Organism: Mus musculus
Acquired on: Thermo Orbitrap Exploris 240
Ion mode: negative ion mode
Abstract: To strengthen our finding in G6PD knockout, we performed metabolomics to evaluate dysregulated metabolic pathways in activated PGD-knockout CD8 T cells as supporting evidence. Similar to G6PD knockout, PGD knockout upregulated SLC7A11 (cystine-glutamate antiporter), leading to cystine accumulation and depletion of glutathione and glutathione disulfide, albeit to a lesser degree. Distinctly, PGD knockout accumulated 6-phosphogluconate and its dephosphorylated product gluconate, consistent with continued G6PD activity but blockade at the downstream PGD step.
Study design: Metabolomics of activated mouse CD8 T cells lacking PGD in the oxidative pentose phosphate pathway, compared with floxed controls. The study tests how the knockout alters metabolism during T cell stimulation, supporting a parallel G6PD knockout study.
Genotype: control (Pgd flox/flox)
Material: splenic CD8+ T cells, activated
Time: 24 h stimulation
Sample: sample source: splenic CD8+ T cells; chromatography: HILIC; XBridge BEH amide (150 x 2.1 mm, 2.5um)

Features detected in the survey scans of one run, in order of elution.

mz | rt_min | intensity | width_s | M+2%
162.056 | 2.60 | 4.9e4 | 5 | -
270.244 | 2.60 | 4.7e4 | 9 | -
143.108 | 2.62 | 4.9e5 | 5 | -
267.160 | 2.62 | 4.7e5 | 5 | -
195.079 | 2.62 | 1.5e5 | 4 | -
445.199 | 2.62 | 1.3e5 | 4 | -
448.173 | 2.62 | 7.5e4 | 4 | -
243.196 | 2.62 | 6.0e4 | 5 | -
278.001 | 2.62 | 4.5e4 | 16 | -
347.713 | 2.62 | 4.4e4 | 8 | -
294.800 | 2.62 | 4.3e4 | 8 | -
169.087 | 2.62 | 4.0e4 | 22 | -
100.040 | 2.62 | 3.9e4 | 4 | -
385.177 | 2.63 | 8.5e4 | 5 | -
213.150 | 2.63 | 6.3e4 | 12 | -
301.006 | 2.63 | 4.4e4 | 9 | -
170.028 | 2.63 | 2.9e4 | 4 | -
308.187 | 2.63 | 2.8e4 | 4 | -
225.062 | 2.65 | 5.1e5 | 5 | -
166.041 | 2.65 | 4.0e5 | 5 | -
311.135 | 2.65 | 2.1e5 | 5 | -
267.822 | 2.65 | 1.8e5 | 6 | -
265.824 | 2.65 | 1.2e5 | 6 | -
284.753 | 2.65 | 1.1e5 | 5 | -
286.751 | 2.65 | 8.1e4 | 5 | -
252.114 | 2.65 | 7.4e4 | 5 | -
220.767 | 2.65 | 7.0e4 | 13 | -
289.102 | 2.65 | 6.3e4 | 8 | -
269.820 | 2.65 | 5.5e4 | 5 | -
282.755 | 2.65 | 4.6e4 | 6 | -
150.009 | 2.65 | 4.5e4 | 4 | -
257.733 | 2.65 | 3.8e4 | 8 | -
226.062 | 2.65 | 3.8e4 | 5 | -
205.834 | 2.65 | 3.8e4 | 7 | -
226.761 | 2.65 | 2.7e4 | 12 | -
303.681 | 2.67 | 3.3e5 | 6 | -
301.683 | 2.67 | 2.7e5 | 6 | -
222.765 | 2.67 | 2.1e5 | 12 | -
305.679 | 2.67 | 1.6e5 | 5 | -
224.763 | 2.67 | 1.5e5 | 12 | -
